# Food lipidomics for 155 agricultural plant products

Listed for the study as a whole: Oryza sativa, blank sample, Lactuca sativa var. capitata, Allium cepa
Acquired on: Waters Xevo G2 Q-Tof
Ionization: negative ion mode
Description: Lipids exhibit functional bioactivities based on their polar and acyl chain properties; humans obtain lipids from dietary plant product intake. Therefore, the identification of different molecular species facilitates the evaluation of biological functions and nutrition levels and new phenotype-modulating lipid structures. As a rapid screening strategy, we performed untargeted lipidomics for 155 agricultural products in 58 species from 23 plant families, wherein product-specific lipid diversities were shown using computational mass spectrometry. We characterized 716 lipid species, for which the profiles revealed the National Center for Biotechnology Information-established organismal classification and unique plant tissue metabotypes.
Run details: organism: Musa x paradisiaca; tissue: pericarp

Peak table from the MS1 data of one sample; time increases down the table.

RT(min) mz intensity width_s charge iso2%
4.79 109.038 8.5e2 3 - -
4.80 768.556 5.3e3 5 1 -
4.80 850.617 5.3e3 3 - -
4.80 912.591 1.4e3 2 - -
4.81 814.640 2.2e3 4 1 -
4.81 649.557 1.0e3 3 1 -
4.81 852.618 2.6e3 4 1 9
4.81 974.624 1.5e3 4 - -
4.82 862.655 1.2e3 3 - -
4.82 649.548 1.1e3 2 1 -
4.82 860.645 5.4e3 4 - -
4.82 877.637 3.3e3 5 1 22
4.82 851.623 2.6e3 4 - -
4.82 695.465 1.4e3 8 - -
4.83 975.631 9.9e2 4 - -
4.83 176.845 1.4e3 2 - -
4.83 912.609 1.1e3 2 - -
4.83 756.558 1.0e3 4 - -
4.84 861.650 2.9e3 4 - -
4.84 802.552 1.0e3 2 - -
4.85 672.472 1.5e3 19 - -
4.85 158.975 1.2e3 17 - -
4.86 693.446 1.2e3 9 - -
4.86 471.384 6.7e3 4 1 -
4.86 1017.668 2.5e3 4 1 25
4.86 1007.643 1.5e3 3 - -
4.86 857.606 1.0e3 5 - -
4.88 768.547 1.2e3 2 - -
4.89 669.450 2.5e3 11 - -
4.89 695.460 1.5e3 3 - -
4.89 693.454 1.2e3 13 - -
4.89 802.564 8.9e2 4 - -
4.91 776.620 9.6e2 4 1 -
4.92 745.560 1.4e3 2 - -
4.92 802.554 1.0e3 3 - -
4.92 744.556 1.8e3 4 - -
4.93 812.579 8.4e2 6 - -
4.95 859.623 4.0e3 6 1 16
4.95 894.598 1.2e3 3 - -
4.96 859.630 4.9e3 5 1 13
4.96 796.629 3.1e3 5 1 17
4.96 956.611 2.2e3 4 1 39
4.97 842.634 9.7e3 5 1 18
4.97 832.605 6.2e3 5 1 32
4.97 910.617 9.5e2 3 - -
4.99 996.704 1.0e3 6 1 -
5.01 461.399 3.9e4 5 1 8
5.01 524.396 2.4e3 5 - -
5.01 923.812 1.2e3 4 - -
5.01 621.376 8.6e2 4 1 -
5.02 926.626 9.7e2 6 - -
5.04 828.655 2.7e3 4 1 -
5.04 891.648 2.1e3 5 - -
5.04 988.635 1.5e3 4 1 -
5.05 864.631 3.5e3 5 1 63
5.05 875.666 2.0e3 5 1 -
5.05 856.595 8.4e2 6 - -
5.08 770.569 8.1e3 5 1 12
5.10 695.466 1.2e3 22 - -
5.10 868.536 8.8e2 5 - -
5.11 669.444 1.5e3 4 - -
5.11 842.582 1.1e3 3 - -
5.11 672.466 1.0e3 3 - -
5.11 844.647 8.3e2 4 - -
5.12 656.586 1.1e3 5 1 -
5.12 197.807 8.9e2 8 - -
5.13 697.476 1.2e3 5 - -
5.14 626.547 1.3e3 3 - -
5.15 609.558 2.9e3 4 1 -
5.15 158.975 2.0e3 16 - -
5.15 671.464 3.0e3 38 - -
5.16 669.449 2.1e3 16 - -
5.16 858.620 1.7e3 2 - -
5.17 693.446 1.1e3 8 - -
5.18 858.614 1.5e3 3 1 -
5.18 180.840 1.2e3 38 - -
5.19 868.608 2.7e3 6 - -
5.19 109.040 1.1e3 16 - -
5.20 100.933 1.9e3 11 - -
5.20 972.710 1.2e3 6 - -
5.20 856.624 1.7e3 2 - -
5.20 972.702 1.2e3 4 1 31
5.21 869.606 1.2e3 8 - -
5.21 672.466 9.8e2 5 - -
5.22 998.718 1.9e3 4 1 23
5.23 395.390 9.4e2 4 1 -
5.24 945.630 8.7e2 1 - -
5.24 938.547 8.3e2 7 - -
5.27 888.676 2.4e4 6 1 16
5.27 842.670 1.4e4 6 1 15
5.27 905.667 1.2e4 6 1 16
5.27 1002.653 6.0e3 7 1 16
5.27 475.415 4.7e3 6 1 -
5.27 796.584 2.8e3 7 1 16
5.27 928.692 9.6e2 7 - -
5.27 957.665 8.3e2 7 - -
5.27 926.692 8.3e2 7 - -
5.30 878.646 1.2e4 6 1 51
5.30 940.642 1.9e3 7 1 -
5.30 1022.518 9.6e2 7 - -
5.36 693.449 8.3e2 3 - -
5.37 499.416 6.7e3 4 1 8
5.38 535.473 2.0e3 4 - -
5.38 879.636 1.6e3 2 - -
5.39 491.483 1.1e3 3 - -
5.40 536.476 8.8e2 5 - -
5.41 180.838 9.4e2 6 - -
5.41 695.461 9.8e2 16 - -
5.43 984.646 1.8e3 4 1 23
5.44 860.638 4.4e3 5 1 38
5.44 974.719 2.2e3 7 - -
5.45 870.656 9.2e3 5 1 -
5.45 887.658 3.9e3 5 1 -
5.45 811.618 1.4e3 3 - -
5.46 824.657 2.0e3 4 1 -
5.46 890.688 1.8e3 4 - -
5.46 880.665 1.5e3 3 - -
5.46 765.615 1.1e3 4 1 -
5.47 890.695 2.8e3 5 1 -
5.47 975.722 1.4e3 4 - -
5.47 882.649 1.1e3 5 - -
5.47 908.694 8.4e2 5 - -
5.48 881.656 8.6e2 4 - -
5.48 1000.734 1.6e3 5 1 19
5.48 868.627 1.3e3 4 1 -
5.48 1071.730 8.5e2 6 - -
5.51 902.692 9.8e3 5 1 14
5.51 892.660 6.6e3 6 1 50
5.51 919.681 4.5e3 5 1 21
5.51 856.689 4.2e3 6 1 23
5.51 1016.668 2.2e3 6 1 28
5.51 867.639 1.7e3 6 - -
5.51 954.654 1.1e3 8 1 -
5.53 489.431 4.4e4 5 1 6
5.53 810.601 3.2e3 7 1 -
5.53 870.623 2.9e3 9 - -
5.53 920.682 1.8e3 6 1 -
5.53 553.430 8.6e2 4 - -
5.56 879.628 2.0e3 8 1 -
5.58 798.600 8.3e3 8 1 -
5.62 695.465 9.4e2 13 - -
5.62 637.585 1.2e3 2 1 -
5.62 684.613 9.3e2 5 1 -
5.63 178.841 2.6e3 66 - -
5.64 158.975 1.8e3 8 - -
5.64 872.638 1.5e3 5 - -
5.64 513.431 1.4e3 4 1 -
5.65 872.624 1.7e3 4 1 -
5.65 843.637 9.7e2 2 - -
5.65 881.650 7.1e3 5 1 20
5.65 884.661 1.9e3 2 - -
5.67 871.627 3.0e3 6 - -
5.67 901.670 1.5e3 4 - -
5.67 180.840 1.4e3 8 - -
5.68 884.675 3.6e3 3 - -
5.68 898.652 1.0e3 2 - -
5.69 885.666 2.3e3 2 - -
5.69 904.714 1.0e3 7 1 -
5.69 998.662 8.4e2 4 1 -
5.70 874.654 2.5e3 4 1 46
5.70 905.707 9.6e2 3 - -
5.71 158.977 1.4e3 10 - -
5.71 843.637 8.6e2 3 - -
5.72 885.678 1.4e3 3 - -
5.72 976.735 2.4e3 8 1 -
5.75 916.706 1.2e4 6 1 25
5.75 824.617 1.0e4 7 1 -
5.75 906.681 7.2e3 6 1 42
5.77 933.696 6.3e3 6 1 -
5.77 870.704 4.8e3 5 1 21
5.77 1031.690 2.3e3 6 - -
5.77 423.421 2.2e3 5 1 -
5.77 968.664 1.4e3 7 - -
5.79 1073.735 2.1e3 6 1 -
5.79 1090.727 8.5e2 6 - -
5.81 503.447 6.1e3 6 1 -
5.81 812.615 6.0e3 7 1 -
5.81 869.653 2.4e3 6 - -
5.81 180.839 1.1e3 11 - -
5.83 871.629 2.2e3 3 - -
5.83 109.040 8.6e2 4 - -
5.85 881.648 6.1e3 8 1 -
5.85 699.637 1.0e3 3 - -
5.86 872.634 1.0e3 3 - -
5.86 843.627 9.4e2 4 1 -
5.86 669.451 1.1e3 11 - -
5.87 728.642 3.6e3 4 1 -
5.87 718.609 3.1e3 4 1 39
5.88 745.628 3.0e3 4 1 -
5.88 857.651 2.1e3 6 1 -
5.88 682.634 1.6e3 5 - -
5.89 180.838 1.0e3 4 - -
5.91 527.446 2.1e4 5 1 8
5.93 888.670 2.1e3 6 1 -
5.93 915.689 1.8e3 6 1 12
5.93 728.634 9.7e2 3 - -
5.93 870.614 8.5e2 5 - -
5.94 898.697 4.2e3 5 1 -
5.94 852.699 9.5e2 3 - -
5.94 919.729 1.0e3 2 - -
